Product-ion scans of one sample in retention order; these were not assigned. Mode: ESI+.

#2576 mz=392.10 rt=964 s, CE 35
m/z;abundance
126.13;0.048
144.06;1.000
145.18;0.074
149.03;0.134
278.96;0.054
306.15;0.502
307.21;0.054
333.27;0.040
348.18;0.124
374.11;0.103

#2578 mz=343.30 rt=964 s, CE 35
m/z;abundance
213.21;0.266
255.34;0.053
283.26;1.000

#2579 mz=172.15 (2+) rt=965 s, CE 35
m/z;abundance
59.00;0.423
60.05;0.479
61.07;0.182
89.10;0.059
90.12;0.057
114.07;0.041
131.11;0.085
142.10;0.095
155.10;0.031
183.11;0.039
213.34;0.044
240.28;0.291
241.25;1.000
242.37;0.109
254.25;0.206
255.27;0.780
256.27;0.070
269.16;0.045
282.55;0.112
283.35;0.339
284.19;0.054

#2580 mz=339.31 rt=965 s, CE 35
m/z;abundance
210.20;0.274
252.29;0.055
280.29;1.000
321.04;0.035

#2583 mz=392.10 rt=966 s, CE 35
m/z;abundance
126.14;0.052
144.12;1.000
149.07;0.090
306.17;0.494
348.15;0.179
374.19;0.107

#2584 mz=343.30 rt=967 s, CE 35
m/z;abundance
213.20;0.296
255.28;0.057
283.26;1.000

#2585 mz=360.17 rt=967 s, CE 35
m/z;abundance
158.16;0.072
190.83;0.091
229.33;0.211
230.31;0.313
260.34;0.146
270.05;0.063
291.69;0.073
299.67;0.224
300.41;1.000
301.36;0.472
313.93;0.059
318.98;0.250
319.86;0.064
324.13;0.117
324.92;0.198
329.16;0.087
336.83;0.125
340.24;0.113
341.99;0.208
342.83;0.218
350.62;0.063
351.69;0.125

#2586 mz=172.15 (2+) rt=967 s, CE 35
m/z;abundance
58.26;0.032
59.07;0.412
60.04;0.538
61.09;0.280
73.17;0.032
89.07;0.102
90.06;0.085
131.02;0.174
142.01;0.190
155.20;0.030
213.24;0.038
240.25;0.210
241.21;0.986
242.27;0.144
254.24;0.297
255.24;1.000
256.19;0.135
269.34;0.044
282.16;0.075
283.28;0.354
284.28;0.069

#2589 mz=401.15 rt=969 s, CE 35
m/z;abundance
338.27;0.073
339.23;0.445
356.48;0.275
357.25;1.000
383.22;0.063

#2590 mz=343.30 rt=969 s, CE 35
m/z;abundance
213.21;0.314
255.28;0.057
283.26;1.000

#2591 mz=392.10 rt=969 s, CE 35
m/z;abundance
126.13;0.044
144.08;1.000
149.10;0.198
167.17;0.044
260.67;0.044
262.17;0.039
278.98;0.078
306.17;0.533
331.36;0.042
332.28;0.067
348.14;0.150
373.55;0.033
374.20;0.111

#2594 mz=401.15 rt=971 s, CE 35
m/z;abundance
338.25;0.103
339.29;0.416
340.22;0.064
355.25;0.037
356.23;0.273
357.24;1.000
358.18;0.180
383.15;0.055

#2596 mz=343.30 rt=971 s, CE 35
m/z;abundance
213.19;0.299
255.25;0.056
283.23;1.000

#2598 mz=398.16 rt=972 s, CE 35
m/z;abundance
336.21;0.391
354.21;1.000
380.22;0.047

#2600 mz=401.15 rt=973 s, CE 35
m/z;abundance
337.48;0.030
338.28;0.097
339.22;0.408
340.27;0.067
355.41;0.066
356.42;0.332
357.26;1.000
358.27;0.181
365.00;0.038
383.20;0.078

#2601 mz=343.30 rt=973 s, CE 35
m/z;abundance
213.24;0.354
255.30;0.064
283.24;1.000

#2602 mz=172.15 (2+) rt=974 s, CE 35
m/z;abundance
59.04;0.354
60.08;0.427
61.13;0.157
73.13;0.042
89.06;0.149
90.18;0.087
131.04;0.189
142.05;0.099
155.21;0.033
213.25;0.054
240.43;0.203
241.28;0.701
242.24;0.111
254.17;0.227
255.20;1.000
256.27;0.100
269.26;0.037
271.31;0.032
282.39;0.094
283.33;0.302
284.33;0.042
285.31;0.040

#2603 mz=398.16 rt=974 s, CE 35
m/z;abundance
336.17;0.407
354.22;1.000
355.26;0.034
380.19;0.054
388.89;0.036

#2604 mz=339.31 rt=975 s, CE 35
m/z;abundance
210.20;0.349
252.38;0.053
280.33;1.000

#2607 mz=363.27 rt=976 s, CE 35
m/z;abundance
246.33;0.046
247.23;0.386
275.33;0.124
302.41;0.129
303.28;1.000

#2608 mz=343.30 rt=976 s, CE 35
m/z;abundance
213.18;0.337
255.37;0.052
283.28;1.000

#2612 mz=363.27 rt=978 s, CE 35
m/z;abundance
246.12;0.126
247.26;0.415
248.29;0.053
274.40;0.041
275.29;0.120
302.24;0.297
303.20;1.000
304.28;0.197

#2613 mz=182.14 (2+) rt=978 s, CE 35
m/z;abundance
58.31;0.041
59.01;0.484
60.05;0.585
61.09;0.238
140.99;0.032
143.04;0.037
152.31;0.048
203.23;0.193
204.21;0.054
218.29;0.235
219.23;0.696
220.12;0.092
221.32;0.035
247.35;0.045
288.22;0.271
289.22;1.000
290.24;0.172
302.23;0.183
303.26;0.572
304.20;0.418
305.24;0.103

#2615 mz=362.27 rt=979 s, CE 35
m/z;abundance
245.42;0.125
246.25;0.361
247.22;0.148
273.61;0.038
274.31;0.108
275.29;0.043
301.41;0.298
302.29;1.000
303.26;0.362

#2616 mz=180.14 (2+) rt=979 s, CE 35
m/z;abundance
58.03;0.399
59.07;0.488
60.06;0.208
150.69;0.057
201.23;0.149
202.12;0.061
216.19;0.690
217.17;0.167
244.23;0.052
286.24;1.000
287.24;0.301
288.38;0.032
300.31;0.488
301.31;0.405
302.21;0.109

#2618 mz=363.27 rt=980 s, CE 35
m/z;abundance
246.14;0.115
247.19;0.422
248.33;0.062
274.39;0.038
275.29;0.123
302.24;0.324
303.27;1.000
304.23;0.158

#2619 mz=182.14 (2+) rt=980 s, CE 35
m/z;abundance
58.98;0.512
60.06;0.555
61.21;0.220
73.09;0.041
152.20;0.069
203.20;0.177
204.21;0.056
218.13;0.189
219.21;0.638
220.17;0.073
221.28;0.034
247.24;0.062
288.22;0.265
289.25;1.000
290.30;0.154
291.31;0.046
302.22;0.107
303.26;0.473
304.22;0.347
305.35;0.101

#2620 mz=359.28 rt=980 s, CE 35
m/z;abundance
244.22;0.373
272.32;0.116
300.24;1.000

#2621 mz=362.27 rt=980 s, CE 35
m/z;abundance
245.48;0.082
246.25;0.363
247.30;0.132
274.30;0.126
275.37;0.050
301.38;0.160
302.29;1.000
303.28;0.375

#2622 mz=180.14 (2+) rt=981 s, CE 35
m/z;abundance
58.08;0.381
59.03;0.491
60.17;0.252
150.76;0.057
201.28;0.155
202.23;0.082
210.25;0.040
216.24;0.716
217.24;0.208
244.17;0.042
286.22;1.000
287.26;0.345
300.29;0.484
301.23;0.466
302.26;0.173

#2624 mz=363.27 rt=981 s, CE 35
m/z;abundance
246.18;0.134
247.18;0.440
248.22;0.065
274.24;0.041
275.29;0.136
302.40;0.419
303.30;1.000
304.18;0.188

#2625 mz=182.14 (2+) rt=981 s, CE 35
m/z;abundance
58.97;0.451
60.03;0.500
61.03;0.206
152.15;0.055
202.21;0.031
203.24;0.133
204.20;0.063
218.16;0.168
219.21;0.700
220.33;0.083
247.30;0.041
288.20;0.262
289.25;1.000
290.24;0.199
291.32;0.041
302.46;0.159
303.31;0.569
304.26;0.349
305.36;0.086

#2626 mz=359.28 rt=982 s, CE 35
m/z;abundance
244.22;0.371
272.27;0.129
300.23;1.000

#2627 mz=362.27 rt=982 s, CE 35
m/z;abundance
245.37;0.075
246.22;0.358
247.19;0.146
274.25;0.118
275.37;0.050
301.35;0.156
302.24;1.000
303.24;0.410

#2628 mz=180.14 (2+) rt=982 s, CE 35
m/z;abundance
58.05;0.451
59.07;0.558
60.13;0.268
150.74;0.038
201.18;0.158
202.25;0.087
216.19;0.777
217.21;0.212
218.24;0.034
244.11;0.039
286.20;1.000
287.19;0.352
288.21;0.049
300.34;0.537
301.26;0.374
302.26;0.113
303.29;0.031

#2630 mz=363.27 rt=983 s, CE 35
m/z;abundance
246.18;0.127
247.21;0.413
248.28;0.047
274.37;0.046
275.31;0.115
302.27;0.295
303.21;1.000
304.24;0.188

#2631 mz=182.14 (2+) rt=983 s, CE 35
m/z;abundance
58.06;0.043
59.04;0.526
60.06;0.528
61.17;0.252
152.28;0.036
203.21;0.156
204.19;0.083
213.29;0.035
218.18;0.190
219.20;0.768
220.26;0.090
247.16;0.039
288.23;0.364
289.23;1.000
290.33;0.182
291.23;0.034
302.35;0.102
303.31;0.657
304.27;0.367
305.25;0.103

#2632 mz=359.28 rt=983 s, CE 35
m/z;abundance
244.25;0.390
272.32;0.118
300.25;1.000

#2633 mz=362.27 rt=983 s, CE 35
m/z;abundance
245.18;0.090
246.24;0.429
247.22;0.153
274.32;0.135
275.40;0.051
301.46;0.314
302.25;1.000
303.25;0.427

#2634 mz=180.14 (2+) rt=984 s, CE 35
m/z;abundance
58.03;0.369
59.03;0.493
60.08;0.233
201.15;0.177
202.23;0.073
210.21;0.032
216.16;0.669
217.24;0.175
244.15;0.044
245.25;0.032
286.22;1.000
287.30;0.288
288.24;0.032
300.44;0.524
301.25;0.310
302.29;0.120

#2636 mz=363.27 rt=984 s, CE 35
m/z;abundance
246.24;0.132
247.23;0.355
248.22;0.049
274.29;0.040
275.27;0.136
302.24;0.272
303.21;1.000
304.26;0.185

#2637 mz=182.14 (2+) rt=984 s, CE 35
m/z;abundance
58.12;0.059
59.10;0.488
60.06;0.595
61.03;0.210
131.10;0.047
152.03;0.088
202.34;0.057
203.18;0.123
204.21;0.059
218.15;0.228
219.17;0.822
220.29;0.093
221.29;0.032
247.32;0.040
288.42;0.360
289.25;1.000
290.32;0.198
302.38;0.161
303.24;0.531
304.21;0.385
305.35;0.094

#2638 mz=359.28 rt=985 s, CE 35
m/z;abundance
244.23;0.370
272.30;0.112
300.27;1.000

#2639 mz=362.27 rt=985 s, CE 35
m/z;abundance
245.16;0.079
246.25;0.436
247.25;0.157
274.30;0.145
275.36;0.049
301.50;0.308
302.25;1.000
303.21;0.433

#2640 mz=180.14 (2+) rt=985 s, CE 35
m/z;abundance
58.03;0.405
59.08;0.507
60.03;0.240
150.85;0.062
201.17;0.177
202.25;0.085
210.26;0.039
216.17;0.759
217.21;0.197
244.32;0.068
286.21;1.000
287.26;0.355
288.34;0.052
300.29;0.472
301.24;0.419
302.29;0.136

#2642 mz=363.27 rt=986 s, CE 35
m/z;abundance
246.35;0.111
247.19;0.392
248.21;0.053
274.21;0.035
275.26;0.115
302.20;0.290
303.20;1.000
304.28;0.180

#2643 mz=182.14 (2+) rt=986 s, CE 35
m/z;abundance
58.98;0.517
60.03;0.606
61.15;0.236
151.62;0.049
203.18;0.167
204.25;0.090
213.32;0.033
218.28;0.199
219.25;0.729
220.25;0.104
221.29;0.034
247.22;0.050
288.26;0.322
289.29;1.000
290.37;0.129
291.31;0.035
302.40;0.190
303.30;0.570
304.28;0.425
305.34;0.124

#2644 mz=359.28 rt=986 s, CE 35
m/z;abundance
244.27;0.386
272.30;0.116
300.26;1.000

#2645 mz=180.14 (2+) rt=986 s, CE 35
m/z;abundance
58.12;0.435
59.07;0.484
60.11;0.266
61.09;0.031
150.80;0.060
201.22;0.155
202.14;0.075
210.33;0.040
216.22;0.783
217.16;0.213
218.18;0.033
244.27;0.041
286.23;1.000
287.19;0.318
300.33;0.535
301.26;0.462
302.21;0.161

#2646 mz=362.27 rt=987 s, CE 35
m/z;abundance
245.15;0.044
246.25;0.338
247.19;0.132
274.30;0.115
275.32;0.041
302.13;1.000
303.22;0.366

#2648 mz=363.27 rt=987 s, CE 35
m/z;abundance
246.24;0.132
247.25;0.423
248.27;0.057
274.27;0.031
275.30;0.133
302.37;0.397
303.28;1.000
304.26;0.143

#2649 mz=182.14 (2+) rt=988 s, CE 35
m/z;abundance
58.06;0.064
59.07;0.554
60.07;0.562
61.07;0.215
152.06;0.049
202.41;0.035
203.23;0.176
204.15;0.068
218.16;0.245
219.15;0.735
220.17;0.111
247.34;0.041
288.25;0.283
289.25;1.000
290.26;0.206
291.27;0.050
302.31;0.136
303.25;0.560
304.19;0.379
305.26;0.085

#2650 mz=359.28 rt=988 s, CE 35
m/z;abundance
244.22;0.376
272.26;0.130
300.26;1.000

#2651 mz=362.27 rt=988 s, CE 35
m/z;abundance
245.22;0.050
246.22;0.394
247.32;0.155
274.30;0.109
275.37;0.052
301.39;0.171
302.28;1.000
303.35;0.394

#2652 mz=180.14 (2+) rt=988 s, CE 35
m/z;abundance
58.04;0.347
59.08;0.442
60.05;0.215
201.25;0.107
202.24;0.069
210.15;0.041
216.23;0.637
217.27;0.175
244.34;0.063
286.19;1.000
287.30;0.370
300.27;0.413
301.28;0.390
302.37;0.135

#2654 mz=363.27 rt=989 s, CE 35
m/z;abundance
246.20;0.110
247.21;0.399
248.27;0.054
274.31;0.040
275.34;0.108
302.25;0.312
303.23;1.000
304.21;0.158

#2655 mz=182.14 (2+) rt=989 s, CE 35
m/z;abundance
57.99;0.059
59.07;0.470
60.08;0.614
61.12;0.247
73.12;0.036
141.00;0.032
152.24;0.068
203.19;0.181
204.21;0.105
218.14;0.231
219.22;0.743
220.21;0.118
247.21;0.047
288.38;0.391
289.25;1.000
290.24;0.172
291.32;0.058
302.28;0.096
303.27;0.615
304.23;0.390
305.31;0.175

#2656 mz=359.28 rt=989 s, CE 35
m/z;abundance
244.20;0.387
272.26;0.118
300.26;1.000

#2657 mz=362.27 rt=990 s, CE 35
m/z;abundance
245.50;0.059
246.25;0.322
247.23;0.139
274.30;0.112
275.41;0.049
302.14;1.000
303.24;0.365

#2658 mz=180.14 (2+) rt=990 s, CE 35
m/z;abundance
58.05;0.384
59.04;0.628
60.13;0.255
139.01;0.041
150.76;0.056
201.08;0.144
202.23;0.075
210.26;0.035
216.14;0.717
217.20;0.221
218.25;0.033
244.25;0.038
286.22;1.000
287.23;0.375
288.30;0.041
300.34;0.572
301.28;0.409
302.30;0.133

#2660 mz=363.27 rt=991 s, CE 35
m/z;abundance
246.40;0.179
247.24;0.416
248.30;0.070
274.33;0.040
275.32;0.138
301.68;0.051
302.45;0.384
303.28;1.000
304.24;0.199

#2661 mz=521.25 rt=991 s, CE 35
m/z;abundance
329.21;0.068
476.05;1.000

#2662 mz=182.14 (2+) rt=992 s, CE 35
m/z;abundance
58.09;0.061
59.07;0.453
60.05;0.522
61.06;0.211
121.15;0.040
141.09;0.074
152.08;0.042
203.23;0.170
204.19;0.053
213.19;0.040
218.29;0.226
219.19;0.686
220.34;0.068
247.30;0.061
288.21;0.298
289.23;1.000
290.29;0.182
291.26;0.042
302.25;0.139
303.24;0.461
304.28;0.398
305.20;0.092

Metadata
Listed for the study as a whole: Physcomitrium patens, blank sample
MS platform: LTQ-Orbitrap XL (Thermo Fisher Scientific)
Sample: treatment: 15N treatment; organism: Physcomitrium patens; strain: Gransden
Project: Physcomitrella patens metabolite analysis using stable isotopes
